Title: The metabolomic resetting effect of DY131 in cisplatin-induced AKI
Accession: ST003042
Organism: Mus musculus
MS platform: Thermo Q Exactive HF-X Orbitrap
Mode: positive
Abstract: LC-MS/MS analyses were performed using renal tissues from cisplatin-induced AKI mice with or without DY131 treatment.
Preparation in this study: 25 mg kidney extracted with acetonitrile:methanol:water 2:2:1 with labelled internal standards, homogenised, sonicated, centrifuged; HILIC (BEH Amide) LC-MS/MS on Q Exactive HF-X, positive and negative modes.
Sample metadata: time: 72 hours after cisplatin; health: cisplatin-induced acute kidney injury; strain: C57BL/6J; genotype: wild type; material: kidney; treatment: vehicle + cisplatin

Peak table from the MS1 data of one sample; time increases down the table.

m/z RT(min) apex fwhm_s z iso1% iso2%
182.1 0.08 2.3e4 4 - - -
685.2 0.10 7.3e3 6 - - -
169.1 0.12 1.7e5 22 - - -
85.1 0.16 7.2e4 8 - - -
236.1 0.16 2.9e4 10 - - -
148.0 0.16 1.7e4 13 - - -
217.1 0.16 1.0e4 9 - - -
251.1 0.16 8.0e3 11 - - -
280.2 0.18 8.5e3 10 - - -
202.1 0.18 7.9e3 24 - - -
284.2 0.18 7.2e3 20 - - -
686.2 0.18 6.3e3 5 - - -
76.0 0.20 7.9e3 21 - - -
194.1 0.21 1.2e5 4 - - -
91.1 0.21 1.6e4 9 - - -
239.1 0.21 1.0e4 14 - - -
221.1 0.21 8.1e3 7 - - -
208.2 0.24 1.7e5 5 - - -
256.3 0.24 7.3e4 8 - - -
292.1 0.24 1.0e4 13 - - -
241.0 0.24 9.5e3 11 - - -
85.1 0.28 8.6e4 8 - - -
182.1 0.28 1.8e4 11 - - -
464.1 0.29 7.4e4 3 - - -
124.1 0.31 1.1e5 27 - - -
192.1 0.31 6.3e3 6 - - -
236.1 0.32 2.6e4 4 - - -
82.1 0.32 1.1e4 10 - - -
140.1 0.34 3.3e5 21 - - -
113.0 0.34 1.0e5 15 - - -
346.1 0.34 2.0e4 14 - - -
225.1 0.34 1.3e4 18 - - -
184.2 0.35 1.4e4 10 - - -
296.2 0.35 8.3e3 9 - - -
137.0 0.37 1.9e5 8 - - -
194.2 0.37 1.3e5 22 - - -
163.1 0.37 7.6e4 4 - - -
187.1 0.37 6.0e4 22 - - -
265.1 0.37 5.5e4 4 - - -
429.4 0.39 3.8e5 4 1 33 -
